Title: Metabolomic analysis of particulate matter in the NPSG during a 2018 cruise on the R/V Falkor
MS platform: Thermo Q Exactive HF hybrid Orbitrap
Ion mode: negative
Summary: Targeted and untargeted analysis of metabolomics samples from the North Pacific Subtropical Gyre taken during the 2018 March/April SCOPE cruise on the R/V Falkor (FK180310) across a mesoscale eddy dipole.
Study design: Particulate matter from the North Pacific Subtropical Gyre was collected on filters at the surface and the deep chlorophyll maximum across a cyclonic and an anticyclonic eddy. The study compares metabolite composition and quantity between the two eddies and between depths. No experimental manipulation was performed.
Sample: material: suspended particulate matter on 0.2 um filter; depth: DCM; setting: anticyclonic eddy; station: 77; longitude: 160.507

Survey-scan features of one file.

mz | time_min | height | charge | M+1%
255.233 | 5.49 | 1.7e6 | 1 | 19
283.264 | 5.49 | 1.5e6 | - | -
199.170 | 5.49 | 8.3e5 | - | -
259.119 | 5.49 | 7.9e5 | - | -
213.149 | 5.49 | 6.2e5 | - | -
61.001 | 5.53 | 9.1e5 | - | -
128.034 | 5.68 | 8.2e5 | - | -
60.983 | 5.70 | 8.6e5 | - | -
60.983 | 5.82 | 1.0e6 | - | -
106.040 | 5.88 | 4.2e6 | - | -
83.024 | 5.88 | 1.3e6 | - | -
61.001 | 5.88 | 1.1e6 | - | -
107.035 | 5.88 | 1.1e6 | - | -
60.983 | 5.97 | 1.0e6 | - | -
126.997 | 6.00 | 7.1e5 | - | -
124.990 | 6.06 | 1.1e6 | - | -
60.983 | 6.12 | 1.2e6 | - | -
126.997 | 6.20 | 8.3e5 | - | -
60.983 | 6.43 | 1.1e6 | - | -
60.983 | 6.54 | 1.1e6 | - | -
153.039 | 6.66 | 1.1e6 | - | -
150.041 | 6.67 | 4.4e6 | 1 | 6
61.001 | 6.69 | 1.1e6 | - | -
61.017 | 6.72 | 6.9e5 | - | -
60.008 | 6.75 | 1.8e6 | - | -
60.967 | 6.78 | 7.4e5 | - | -
60.983 | 6.79 | 1.0e6 | - | -
60.983 | 6.92 | 1.1e6 | - | -
106.040 | 6.93 | 5.5e6 | - | -
83.024 | 6.93 | 2.1e6 | - | -
107.035 | 6.93 | 1.7e6 | - | -
109.040 | 6.93 | 1.5e6 | - | -
132.056 | 6.93 | 1.0e6 | - | -
61.002 | 6.98 | 6.7e5 | - | -
205.071 | 7.07 | 1.2e6 | - | -
60.983 | 7.18 | 1.1e6 | - | -
107.035 | 7.21 | 1.1e6 | - | -
109.040 | 7.21 | 1.1e6 | - | -
61.002 | 7.22 | 7.6e5 | - | -
60.983 | 7.24 | 1.1e6 | - | -
